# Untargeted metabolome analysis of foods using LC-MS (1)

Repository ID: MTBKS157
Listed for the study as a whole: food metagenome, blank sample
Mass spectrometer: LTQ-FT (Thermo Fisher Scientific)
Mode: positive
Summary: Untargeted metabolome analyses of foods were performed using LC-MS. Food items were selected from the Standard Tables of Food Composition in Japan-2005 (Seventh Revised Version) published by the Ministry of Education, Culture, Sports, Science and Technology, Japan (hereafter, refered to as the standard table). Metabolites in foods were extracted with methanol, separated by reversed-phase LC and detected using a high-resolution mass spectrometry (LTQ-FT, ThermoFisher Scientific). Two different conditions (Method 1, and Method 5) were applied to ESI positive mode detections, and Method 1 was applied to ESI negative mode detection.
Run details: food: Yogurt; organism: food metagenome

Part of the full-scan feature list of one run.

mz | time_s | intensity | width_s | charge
1035.680 | 2747 | 7.6e4 | 20 | -
1380.913 | 2747 | 7.6e4 | 10 | -
1048.427 | 2747 | 7.1e4 | 8 | -
1075.387 | 2747 | 6.6e4 | 10 | -
1035.542 | 2747 | 6.2e4 | 23 | -
1163.799 | 2748 | 3.2e5 | 18 | 3
1131.938 | 2748 | 2.3e5 | 25 | -
1048.554 | 2748 | 1.6e5 | 20 | 2
1210.902 | 2748 | 1.6e5 | 18 | -
1026.582 | 2748 | 1.5e5 | 13 | -
1283.225 | 2748 | 1.4e5 | 13 | 2
1210.652 | 2748 | 1.4e5 | 20 | -
1049.305 | 2748 | 1.2e5 | 18 | -
968.920 | 2748 | 1.2e5 | 18 | -
1076.577 | 2748 | 1.0e5 | 30 | -
1224.986 | 2748 | 8.5e4 | 23 | -
1029.091 | 2748 | 8.0e4 | 19 | -
1094.924 | 2748 | 7.7e4 | 22 | -
1144.297 | 2748 | 7.7e4 | 7 | -
855.984 | 2748 | 7.4e4 | 13 | 3
1002.623 | 2748 | 6.9e4 | 18 | -
1225.104 | 2748 | 6.6e4 | 20 | -
849.630 | 2748 | 6.5e4 | 20 | -
1207.799 | 2748 | 6.2e4 | 15 | -
1048.805 | 2750 | 2.4e5 | 20 | -
820.693 | 2750 | 2.4e5 | 25 | 1
1076.354 | 2750 | 1.7e5 | 16 | -
1210.775 | 2750 | 1.7e5 | 16 | -
968.818 | 2750 | 1.1e5 | 10 | -
1396.560 | 2750 | 8.7e4 | 13 | -
1054.577 | 2750 | 8.6e4 | 10 | -
1039.256 | 2750 | 7.5e4 | 13 | 3
997.685 | 2752 | 2.7e5 | 15 | 1
997.542 | 2752 | 2.2e5 | 13 | 1
873.475 | 2752 | 1.8e5 | 10 | -
873.225 | 2752 | 1.8e5 | 13 | -
1163.634 | 2752 | 1.5e5 | 13 | 3
1198.774 | 2752 | 1.4e5 | 20 | -
932.606 | 2752 | 1.3e5 | 27 | -
974.509 | 2752 | 1.1e5 | 11 | -
